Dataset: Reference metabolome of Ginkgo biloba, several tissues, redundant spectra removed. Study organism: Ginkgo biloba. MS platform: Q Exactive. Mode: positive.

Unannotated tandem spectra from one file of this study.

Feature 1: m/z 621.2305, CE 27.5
BIG PEAKS (>25%): m/z 621.2295
MID-SIZE PEAKS (5-25%): m/z 137.0598 159.0423
SMALL PEAKS (<5%): m/z 60.0890 60.9101 72.1062 77.9388 100.8737 211.0748 213.2003

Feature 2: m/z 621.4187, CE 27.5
BIG PEAKS (>25%): m/z 621.4180
MID-SIZE PEAKS (5-25%): m/z 57.0706 85.9050 91.0546 97.8917 120.0623 137.1476 199.0752 397.1481

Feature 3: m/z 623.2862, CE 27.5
BIG PEAKS (>25%): m/z 563.2667 623.2861
MID-SIZE PEAKS (5-25%): m/z 209.1083 223.1242 224.1316
SMALL PEAKS (<5%): m/z 57.0230 81.0707 85.9419 122.9022 167.0975 237.1397 243.7464 350.1381 476.2192 477.2240 526.9391 591.2569

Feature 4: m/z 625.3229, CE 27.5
BIG PEAKS (>25%): m/z 625.3215
MID-SIZE PEAKS (5-25%): m/z 73.0132 109.1010 286.1358 296.9781

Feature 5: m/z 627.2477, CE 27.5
BIG PEAKS (>25%): m/z 56.9656 84.9603 303.0897 321.1003 326.1053 344.1170 363.1109 367.1332 386.1265 404.1378
MID-SIZE PEAKS (5-25%): m/z 116.9862 140.0017 158.0130 339.1109 345.1014 362.1277 381.1214 549.2139

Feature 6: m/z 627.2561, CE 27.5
BIG PEAKS (>25%): m/z 627.2546
MID-SIZE PEAKS (5-25%): m/z 567.0357 596.9764
SMALL PEAKS (<5%): m/z 69.9387 112.0052 303.9155 478.0994 518.3540 589.1098

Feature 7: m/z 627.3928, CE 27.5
BIG PEAKS (>25%): m/z 56.9656 315.1625 333.1730 356.1895 374.2000
MID-SIZE PEAKS (5-25%): m/z 128.9859 146.9965 152.0017 170.0126 193.0286 351.1839 357.1919 397.2163
SMALL PEAKS (<5%): m/z 97.9918 286.1105 375.2045 415.2301

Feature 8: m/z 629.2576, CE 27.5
BIG PEAKS (>25%): m/z 629.2583
MID-SIZE PEAKS (5-25%): m/z 147.0655 215.0920
SMALL PEAKS (<5%): m/z 62.9345 81.0703 91.0547 246.2951 286.7544 431.1572 459.1756

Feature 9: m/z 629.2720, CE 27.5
BIG PEAKS (>25%): m/z 629.2712
MID-SIZE PEAKS (5-25%): m/z 384.3436 422.6707
SMALL PEAKS (<5%): m/z 79.9845 327.2329

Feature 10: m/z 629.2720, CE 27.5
BIG PEAKS (>25%): m/z 629.2710
SMALL PEAKS (<5%): m/z 80.0073 106.0287 119.9813 137.0600 146.0337 202.0595 269.2230 325.7555 332.1390 419.1837 433.2005 449.1926 476.5185

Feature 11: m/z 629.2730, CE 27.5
BIG PEAKS (>25%): m/z 114.0737 629.2740
MID-SIZE PEAKS (5-25%): m/z 73.0473 89.0604 91.0579 98.1255 133.0861 134.8877 225.0429 286.0113 380.9789

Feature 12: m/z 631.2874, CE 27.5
BIG PEAKS (>25%): m/z 631.2871
MID-SIZE PEAKS (5-25%): m/z 56.9656 202.0609 367.1412 408.1691 421.1972
SMALL PEAKS (<5%): m/z 76.9989 98.8817 128.8467 135.0446 137.0601 287.1621 318.1377 330.1367 385.1536 402.1682 431.4087 454.4643

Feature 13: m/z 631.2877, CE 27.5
BIG PEAKS (>25%): m/z 631.2866
MID-SIZE PEAKS (5-25%): m/z 61.8910 98.0362 137.0597 299.1173

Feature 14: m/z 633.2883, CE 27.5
BIG PEAKS (>25%): m/z 122.0970 633.2853
MID-SIZE PEAKS (5-25%): m/z 95.9587 104.0713 147.0448 255.2981

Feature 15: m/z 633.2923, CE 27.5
BIG PEAKS (>25%): m/z 313.1186 341.1124 373.1389 406.1767 466.1962 633.2924
MID-SIZE PEAKS (5-25%): m/z 60.0172 107.9965 131.0594 253.0978 391.1533 418.2149 496.2064

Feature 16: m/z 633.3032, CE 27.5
BIG PEAKS (>25%): m/z 633.3028
MID-SIZE PEAKS (5-25%): m/z 423.2158
SMALL PEAKS (<5%): m/z 96.8712 119.1196 131.0499 137.0592 202.0605 317.1717 570.6847

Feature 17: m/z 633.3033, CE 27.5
BIG PEAKS (>25%): m/z 633.3032
MID-SIZE PEAKS (5-25%): m/z 202.0605
SMALL PEAKS (<5%): m/z 56.0226 101.8736 317.1740 320.0727 348.2955 423.2189

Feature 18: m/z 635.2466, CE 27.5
BIG PEAKS (>25%): m/z 635.2456
MID-SIZE PEAKS (5-25%): m/z 103.0547 137.0601 149.0597 159.0421 177.0548 261.8829 264.2686 550.5326

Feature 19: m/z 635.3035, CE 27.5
BIG PEAKS (>25%): m/z 635.3055
MID-SIZE PEAKS (5-25%): m/z 75.9133 103.8686 407.2243

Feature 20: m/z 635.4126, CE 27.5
BIG PEAKS (>25%): m/z 635.4175
MID-SIZE PEAKS (5-25%): m/z 67.0547 79.0546 79.0595 81.0703 91.0540 93.0701 95.0857 113.9498 121.1010 291.1933 372.1023 415.1968 432.6526 627.5266

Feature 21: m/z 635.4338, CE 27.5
BIG PEAKS (>25%): m/z 635.4336
SMALL PEAKS (<5%): m/z 51.8958 52.6399 77.8241 100.6440 103.3704 117.3876 226.4613

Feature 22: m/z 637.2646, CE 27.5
BIG PEAKS (>25%): m/z 637.2636
MID-SIZE PEAKS (5-25%): m/z 61.9066 81.0705 93.0705 181.9014 395.1902 586.8018

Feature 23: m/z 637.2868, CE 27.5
BIG PEAKS (>25%): m/z 261.0868 406.1758 482.1902 619.2755
MID-SIZE PEAKS (5-25%): m/z 202.0736 217.0992 233.0935 257.0926 285.0877 305.1130 313.0839 331.0938 398.1705 408.1919 410.3589 436.1882 468.1761
SMALL PEAKS (<5%): m/z 378.1821

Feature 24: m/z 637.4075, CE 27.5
BIG PEAKS (>25%): m/z 67.0552 81.0704 95.0861 215.2675 219.1721 316.6818 451.5276

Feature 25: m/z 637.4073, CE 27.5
BIG PEAKS (>25%): m/z 637.4005
MID-SIZE PEAKS (5-25%): m/z 60.0838 67.0549 68.8813 91.9680 151.9938 231.9995 245.2408 481.7578 506.6716 634.9420

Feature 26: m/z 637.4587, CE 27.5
BIG PEAKS (>25%): m/z 221.7493 272.2781 338.0445 417.5047

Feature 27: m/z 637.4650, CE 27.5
BIG PEAKS (>25%): m/z 637.4689
MID-SIZE PEAKS (5-25%): m/z 55.0548 69.0706 81.0706 95.0862 98.0978 121.1007 140.0729 309.2041 340.0400 345.3768 370.8176 465.9461 619.4189

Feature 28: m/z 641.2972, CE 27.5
BIG PEAKS (>25%): m/z 641.2972
MID-SIZE PEAKS (5-25%): m/z 81.0706 162.0261 250.8274 351.7737 461.1977 552.3127

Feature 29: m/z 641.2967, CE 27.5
BIG PEAKS (>25%): m/z 641.2925
MID-SIZE PEAKS (5-25%): m/z 64.9033 163.0203 495.5703 620.0840

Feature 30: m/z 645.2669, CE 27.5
BIG PEAKS (>25%): m/z 645.2656
MID-SIZE PEAKS (5-25%): m/z 53.9592 193.0905 272.0738 277.0835
